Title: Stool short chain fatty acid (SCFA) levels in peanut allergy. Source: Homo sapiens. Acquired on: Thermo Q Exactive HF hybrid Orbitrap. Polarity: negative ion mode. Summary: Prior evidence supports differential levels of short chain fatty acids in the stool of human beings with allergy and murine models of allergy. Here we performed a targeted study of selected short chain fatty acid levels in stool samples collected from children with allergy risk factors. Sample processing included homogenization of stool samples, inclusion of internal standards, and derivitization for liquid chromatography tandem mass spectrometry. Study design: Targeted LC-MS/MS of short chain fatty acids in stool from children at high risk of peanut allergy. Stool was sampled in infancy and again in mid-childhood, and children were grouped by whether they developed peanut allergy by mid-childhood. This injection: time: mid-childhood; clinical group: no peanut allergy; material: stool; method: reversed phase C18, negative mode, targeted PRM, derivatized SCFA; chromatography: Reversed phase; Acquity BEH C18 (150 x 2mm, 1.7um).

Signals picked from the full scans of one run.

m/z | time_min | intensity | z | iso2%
376.163 | 7.47 | 6.9e3 | - | -
223.902 | 7.47 | 6.9e3 | - | -
166.014 | 7.47 | 6.4e3 | - | -
154.990 | 7.47 | 1.4e4 | - | -
377.844 | 7.47 | 6.3e3 | - | -
317.893 | 7.47 | 5.7e3 | - | -
391.898 | 7.48 | 5.2e3 | - | -
328.061 | 7.48 | 1.3e4 | - | -
242.876 | 7.48 | 7.9e3 | - | -
209.919 | 7.48 | 7.5e3 | - | -
216.966 | 7.48 | 5.1e3 | - | -
254.942 | 7.49 | 5.3e3 | - | -
301.935 | 7.49 | 6.7e3 | - | -
235.862 | 7.50 | 1.2e4 | - | -
352.873 | 7.50 | 6.0e3 | - | -
199.899 | 7.51 | 9.6e3 | - | -
199.097 | 7.51 | 7.2e3 | - | -
183.913 | 7.51 | 4.9e3 | - | -
159.979 | 7.51 | 1.5e4 | - | -
389.180 | 7.51 | 1.2e4 | - | -
179.034 | 7.51 | 8.5e3 | - | -
197.923 | 7.51 | 8.4e3 | - | -
332.933 | 7.51 | 5.7e3 | - | -
290.949 | 7.52 | 5.3e3 | - | -
309.857 | 7.52 | 9.8e3 | - | -
371.100 | 7.52 | 8.4e3 | - | -
174.998 | 7.53 | 2.1e4 | - | -
286.084 | 7.53 | 1.5e4 | - | -
235.992 | 7.53 | 1.1e4 | - | -
181.017 | 7.53 | 1.0e4 | - | -
482.878 | 7.53 | 6.2e3 | - | -
237.908 | 7.54 | 5.6e3 | - | -
441.893 | 7.54 | 5.0e3 | - | -
399.920 | 7.55 | 1.4e4 | - | -
293.885 | 7.55 | 1.3e4 | - | -
445.123 | 7.55 | 8.2e3 | - | -
318.875 | 7.55 | 6.8e3 | - | -
151.039 | 7.55 | 6.4e3 | - | -
203.148 | 7.55 | 1.6e4 | - | -
354.102 | 7.55 | 1.2e4 | - | -
